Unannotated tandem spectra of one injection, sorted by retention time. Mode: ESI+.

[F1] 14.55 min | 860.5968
43.0416|19; 86.0965|16; 184.0717|45; 687.9030|25; 713.9349|16; 808.5850|21; 832.5698|24; 833.5899|17; 834.5703|18; 860.6063|100

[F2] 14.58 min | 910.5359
239.1783|60; 297.1903|15; 305.9773|10; 595.4709|25; 765.3773|16; 786.6025|7; 808.5769|100; 842.6033|20; 875.6807|21; 876.5678|16

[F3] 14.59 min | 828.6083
79.0542|13; 184.0723|64; 502.3272|33; 503.3310|7; 506.3571|17; 603.5360|16; 604.5269|9; 605.5423|8; 681.4396|8; 828.6081|100

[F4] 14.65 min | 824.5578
109.1001|5; 184.0737|40; 630.3494|8; 765.4778|20; 786.5664|5; 787.6013|7; 800.5350|5; 808.5782|16; 811.5955|6; 824.5563|100

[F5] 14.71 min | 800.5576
184.0722|41; 186.0796|18; 743.5653|12; 749.5043|16; 757.5162|13; 766.5745|25; 782.6516|10; 792.5808|21; 793.6091|12; 800.5538|100

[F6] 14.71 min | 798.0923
86.0952|3; 146.9800|3; 184.0730|100; 185.0764|10; 614.5194|3; 656.5699|2; 738.5068|5; 786.5978|16; 787.6016|6; 788.5950|2

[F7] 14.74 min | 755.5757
165.1242|28; 183.2124|18; 184.0690|27; 203.1110|26; 338.2755|39; 419.2992|27; 614.5605|100; 615.5574|19; 742.5696|28; 755.5792|64

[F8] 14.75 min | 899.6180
59.0732|9; 74.0955|7; 325.0043|18; 619.2883|6; 648.5589|9; 772.5621|13; 831.5630|6; 831.6334|100; 832.5807|96; 899.6160|10

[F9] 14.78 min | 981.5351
683.2399|8; 684.2455|7; 687.2819|30; 688.0980|6; 750.5005|10; 808.5782|46; 834.5959|7; 926.4639|11; 949.3126|8; 981.5314|100

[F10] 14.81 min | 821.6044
46.0652|4; 86.0963|8; 184.0732|42; 185.0740|6; 625.5140|5; 749.5047|12; 775.5202|13; 808.5798|100; 809.5835|39; 810.5888|7

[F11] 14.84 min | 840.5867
184.0739|43; 185.0804|36; 421.3731|35; 506.3614|43; 528.3416|75; 529.3515|28; 603.5246|27; 825.0641|34; 834.5947|39; 840.5885|100

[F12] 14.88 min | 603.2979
71.0836|20; 235.0087|19; 256.2170|15; 278.9905|12; 286.0326|9; 322.0170|13; 354.7548|24; 442.1899|23; 538.6909|12; 603.3015|100

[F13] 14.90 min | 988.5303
346.0066|4; 651.5386|6; 818.6104|4; 834.5944|61; 835.6005|36; 920.6065|4; 958.5303|4; 965.5521|4; 972.5446|3; 988.5287|100

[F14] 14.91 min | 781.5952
86.0960|18; 146.9819|6; 184.0739|17; 576.5676|3; 598.5519|36; 599.5563|7; 722.4896|3; 722.5436|100; 723.4885|5; 723.5425|6

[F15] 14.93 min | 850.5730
86.0963|8; 111.0415|6; 162.9542|5; 184.0683|6; 781.6112|5; 782.6154|63; 783.5836|5; 791.4913|13; 792.4893|7; 850.5679|100

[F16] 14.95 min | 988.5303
86.0959|6; 146.9765|5; 834.5989|47; 835.6009|17; 836.6009|8; 852.4132|4; 852.5273|4; 902.5783|4; 947.5367|6; 988.5283|100

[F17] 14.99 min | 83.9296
51.9404|100; 56.0575|47; 67.0392|17; 67.9355|57; 68.0494|27

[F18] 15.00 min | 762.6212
58.0652|2; 86.0954|3; 104.1064|2; 124.9983|1; 184.0727|100; 185.0757|9; 186.0769|11

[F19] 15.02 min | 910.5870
325.0025|31; 549.4850|8; 781.6178|21; 782.6277|9; 783.5244|11; 835.6045|9; 842.6008|100; 843.5967|29; 902.5748|8; 910.5753|20

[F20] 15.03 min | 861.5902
86.0950|14; 146.9821|10; 184.0706|37; 605.3613|17; 678.5560|15; 793.5875|100; 794.5958|41; 815.5518|15; 834.5828|10; 838.5744|13

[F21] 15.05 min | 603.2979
86.0957|9; 219.9208|4; 278.9973|5; 279.9984|9; 307.0248|7; 450.1487|4; 454.9359|4; 499.2910|6; 544.8530|4; 603.2981|100

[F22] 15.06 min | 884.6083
284.2800|14; 305.9785|16; 781.6157|27; 782.6107|21; 784.5821|40; 816.5763|23; 834.5917|15; 849.5912|15; 868.5258|19; 884.6086|100

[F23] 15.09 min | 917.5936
46.0657|11; 578.5134|7; 781.6185|100; 781.7174|6; 782.6191|29; 849.5955|7; 849.6290|8; 871.5473|6; 878.0154|6; 917.5844|6

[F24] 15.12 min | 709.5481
46.0653|9; 86.0959|3; 90.9792|2; 341.2104|6; 411.2910|2; 457.5591|2; 640.7100|2; 641.5089|100; 642.5102|15; 709.5529|58

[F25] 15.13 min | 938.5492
99.0797|8; 236.0090|8; 324.9999|100; 326.0033|43; 606.3209|7; 803.5352|7; 903.7198|6; 904.7382|6; 906.5446|11; 938.5483|68

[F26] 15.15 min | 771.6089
184.0727|100; 185.0778|3; 186.0777|1; 387.1825|1; 521.8420|1; 526.9963|2; 725.4563|2; 760.1018|2; 771.6072|28

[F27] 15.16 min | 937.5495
121.1003|4; 230.9294|3; 325.0014|100; 326.0009|14; 602.5052|3; 605.3146|12; 869.6140|6; 891.5380|3; 891.5916|4; 937.5479|40

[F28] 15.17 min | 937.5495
291.2025|5; 324.9987|100; 326.0076|9; 424.9043|5; 605.3099|23; 891.5822|8; 902.7324|7; 928.5547|6; 928.6093|7; 937.5466|51

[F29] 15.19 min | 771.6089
124.9980|1; 184.0726|100; 185.0751|3; 484.7655|1; 503.3340|1; 568.3278|2; 762.3957|2; 771.6074|14

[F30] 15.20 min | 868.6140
425.1411|9; 464.3356|9; 630.6190|8; 685.5380|6; 809.5418|10; 810.5930|57; 811.5970|9; 837.0179|7; 853.0908|6; 868.6146|100

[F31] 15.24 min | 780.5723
44.0500|19; 184.0724|15; 389.3060|100; 392.2902|47; 466.3238|15; 469.2465|16; 500.8945|15; 639.5609|21; 721.4846|29; 722.5496|14

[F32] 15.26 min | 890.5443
242.0045|6; 285.9951|12; 504.3410|14; 506.3594|6; 580.2899|7; 810.5898|9; 811.5970|5; 822.5842|5; 844.5726|4; 890.5399|100

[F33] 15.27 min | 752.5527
69.0690|23; 226.9501|9; 484.2847|9; 584.8536|16; 589.5565|12; 699.5849|11; 709.5035|37; 710.5148|10; 721.1086|7; 752.5482|100

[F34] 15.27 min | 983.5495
86.0930|7; 641.2718|4; 687.2725|13; 751.4901|4; 808.6255|11; 810.5955|29; 811.5957|11; 951.4266|6; 973.5042|6; 983.5486|100

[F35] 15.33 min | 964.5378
104.1066|67; 324.9594|53; 324.9971|76; 326.0017|54; 696.3401|65; 776.5203|48; 810.5945|100; 811.6022|78; 918.5231|57; 918.6021|62

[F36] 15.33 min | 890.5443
285.9919|27; 807.6270|22; 810.5930|65; 811.6096|39; 822.5976|26; 833.6477|100; 834.6479|65; 855.7175|23; 878.5835|21; 890.5398|97

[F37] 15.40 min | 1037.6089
321.0283|5; 650.5908|5; 810.5937|7; 819.5803|5; 833.6469|100; 834.6395|17; 901.6351|39; 902.6365|9; 991.5338|11; 1037.5942|10

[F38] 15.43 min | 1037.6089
72.0816|9; 140.0666|11; 774.5742|9; 833.6490|100; 834.6487|19; 889.0494|8; 901.6355|65; 967.0718|10; 969.6240|9; 991.5710|8

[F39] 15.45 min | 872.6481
46.0657|16; 184.0728|69; 226.9468|12; 716.9852|5; 804.5493|32; 805.5469|12; 810.6055|5; 833.6530|5; 849.0946|5; 872.6494|100

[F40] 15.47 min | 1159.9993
450.1294|29; 591.4968|100; 592.4947|100; 807.6373|24; 810.5850|25; 822.7313|19; 836.6021|22; 904.5962|24; 1023.5597|17; 1113.4819|18

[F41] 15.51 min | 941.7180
46.0646|13; 158.9653|3; 358.9428|3; 577.5246|3; 619.2936|18; 620.2828|3; 671.3571|3; 806.5498|3; 873.6420|3; 941.7191|100

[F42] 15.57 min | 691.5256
46.0666|7; 47.0678|12; 73.0635|8; 312.8864|5; 349.8148|6; 419.8219|5; 426.9822|11; 604.6963|13; 628.6013|8; 691.5269|100

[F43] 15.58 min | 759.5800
60.0816|3; 140.0660|1; 184.0725|100; 184.1335|1; 185.0755|8; 257.1754|2; 329.3005|1; 613.3699|2; 718.9280|1; 759.5712|36

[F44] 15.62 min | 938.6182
57.0696|6; 285.2256|7; 324.9930|13; 786.1862|6; 787.3742|8; 870.6302|100; 871.6300|10; 892.5818|9; 935.5640|6; 938.6300|21

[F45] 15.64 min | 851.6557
184.0714|19; 647.4718|7; 783.5659|28; 783.6260|11; 792.5943|17; 793.5081|9; 821.6324|10; 829.6077|8; 835.0527|7; 851.6608|100

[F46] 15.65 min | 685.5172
46.0652|3; 90.9765|11; 226.9402|1; 342.0131|2; 415.0347|1; 617.5104|100; 617.8609|1; 617.9221|1; 618.5153|17; 669.5101|2

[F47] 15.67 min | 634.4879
40.9603|26; 216.9264|10; 226.9465|14; 266.2808|11; 313.2644|8; 362.9285|18; 370.8929|9; 603.4071|13; 619.6545|17; 634.4890|100

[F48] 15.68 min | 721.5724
127.0725|5; 332.1747|5; 353.2241|4; 369.3520|7; 426.1967|5; 547.8572|5; 644.4483|6; 657.7180|3; 690.4501|10; 721.5710|100

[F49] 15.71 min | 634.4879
40.9603|9; 205.1091|16; 226.9475|82; 250.2485|21; 294.9343|25; 320.0103|13; 338.3359|12; 397.8506|17; 535.3171|9; 634.4904|100

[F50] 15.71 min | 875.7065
184.0740|3; 450.3339|2; 807.5735|6; 807.6282|7; 808.5810|22; 811.8124|2; 821.6434|3; 834.9242|2; 871.6190|2; 875.7070|100

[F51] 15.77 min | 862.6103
86.0966|15; 603.5298|20; 679.5310|12; 683.3533|10; 735.5297|8; 736.5124|11; 794.6022|100; 795.6246|54; 803.5559|14; 828.5308|9

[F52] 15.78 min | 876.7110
146.9809|3; 184.0732|6; 314.2685|3; 587.4364|4; 749.5027|7; 808.5800|59; 809.5819|22; 809.6368|10; 821.6537|3; 876.7109|100

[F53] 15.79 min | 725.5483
46.0656|31; 60.0554|5; 250.1522|3; 267.2588|6; 339.1894|4; 357.1995|9; 446.1751|4; 624.9413|4; 657.9622|4; 725.5473|100

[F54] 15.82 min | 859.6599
185.0692|6; 442.3019|5; 526.8309|5; 792.5797|13; 800.5883|21; 801.5273|6; 802.5214|5; 822.1999|5; 837.1298|7; 859.6586|100

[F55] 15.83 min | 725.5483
45.0448|4; 46.0657|17; 97.0628|3; 280.8915|4; 339.1949|6; 357.2075|4; 358.2049|4; 369.3505|3; 370.3541|5; 725.5468|100

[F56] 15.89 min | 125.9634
49.9456|2; 50.9531|43; 51.9402|15; 55.9343|21; 57.9331|5; 68.0479|26; 84.9375|100; 84.9587|18; 94.9428|30; 108.0821|22

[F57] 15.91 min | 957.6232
45.0439|7; 62.0598|3; 226.9486|8; 339.2883|4; 762.5668|12; 820.8727|4; 821.6453|100; 822.6500|23; 889.6346|5; 918.5729|5

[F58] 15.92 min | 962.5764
46.0643|11; 325.0022|13; 474.2118|7; 599.4937|11; 778.5243|15; 894.6294|7; 907.4951|8; 916.5640|100; 917.5755|21; 962.5782|44

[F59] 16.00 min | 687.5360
90.9733|4; 241.1926|5; 270.1396|5; 315.2688|7; 339.2883|14; 369.3464|7; 430.0853|4; 483.7867|6; 655.3669|4; 687.5405|100

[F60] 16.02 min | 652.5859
90.9759|67; 157.0497|100; 244.9094|35; 290.9200|100; 355.2866|51; 463.3831|67; 491.4050|96; 507.3584|42; 620.3281|43; 634.2110|45

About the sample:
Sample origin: Homo sapiens
Acquired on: 6545 Q-TOF LC/MS
Dose: 5 uL injection
Method: reversed-phase LC
Project: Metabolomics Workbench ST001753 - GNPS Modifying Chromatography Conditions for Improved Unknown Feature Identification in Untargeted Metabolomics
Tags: GNPS
